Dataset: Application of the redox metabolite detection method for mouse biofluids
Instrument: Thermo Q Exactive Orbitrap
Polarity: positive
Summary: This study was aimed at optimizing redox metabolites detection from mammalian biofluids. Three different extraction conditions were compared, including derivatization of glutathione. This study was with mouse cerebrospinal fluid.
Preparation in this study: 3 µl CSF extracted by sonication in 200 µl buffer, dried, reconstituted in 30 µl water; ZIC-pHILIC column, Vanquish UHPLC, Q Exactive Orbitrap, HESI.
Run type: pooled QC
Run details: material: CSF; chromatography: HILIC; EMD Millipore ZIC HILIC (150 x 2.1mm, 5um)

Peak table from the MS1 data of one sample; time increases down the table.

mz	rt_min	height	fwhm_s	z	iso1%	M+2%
220.177	12.41	2.2e4	9	-	-	-
127.075	12.41	2.0e4	11	-	-	-
499.205	12.41	1.9e4	9	-	-	-
168.138	12.44	3.4e4	48	-	-	-
332.999	12.44	3.1e4	11	-	-	-
169.086	12.44	2.7e4	24	-	-	-
143.118	12.44	2.2e4	11	-	-	-
217.107	12.44	2.1e4	9	-	-	-
686.200	12.44	1.7e4	9	-	-	-
187.133	12.44	1.3e4	11	-	-	-
253.179	12.48	3.3e4	59	-	-	-
122.060	12.48	2.8e4	15	-	-	-
194.154	12.48	2.5e4	9	-	-	-
612.181	12.48	2.5e4	20	-	-	-
123.080	12.48	2.3e4	24	-	-	-
235.154	12.48	2.1e4	9	-	-	-
309.227	12.48	2.1e4	26	-	-	-
87.044	12.48	1.8e4	9	-	-	-
244.190	12.51	3.4e4	55	-	-	-
472.339	12.51	3.1e4	11	-	-	-
230.140	12.51	3.0e4	140	-	-	-
154.134	12.51	2.7e4	11	-	-	-
137.046	12.51	2.4e4	9	-	-	-
144.065	12.51	2.3e4	26	-	-	-
152.118	12.51	2.2e4	9	-	-	-
256.175	12.51	2.0e4	15	-	-	-
102.055	12.51	1.9e4	11	-	-	-
127.112	12.51	1.9e4	9	-	-	-
197.008	12.55	3.9e4	136	-	-	-
220.919	12.55	3.5e4	105	-	-	-
208.191	12.55	2.5e4	18	-	-	-
279.180	12.55	2.2e4	9	-	-	-
131.086	12.55	1.8e4	18	-	-	-
74.114	12.55	1.4e4	15	-	-	-
280.162	12.59	3.6e4	57	-	-	-
139.075	12.59	1.8e4	9	-	-	-
408.272	12.62	3.1e4	28	-	-	-
115.123	12.62	2.5e4	11	-	-	-
137.984	12.66	3.8e4	151	-	-	-
158.118	12.66	3.1e4	68	-	-	-
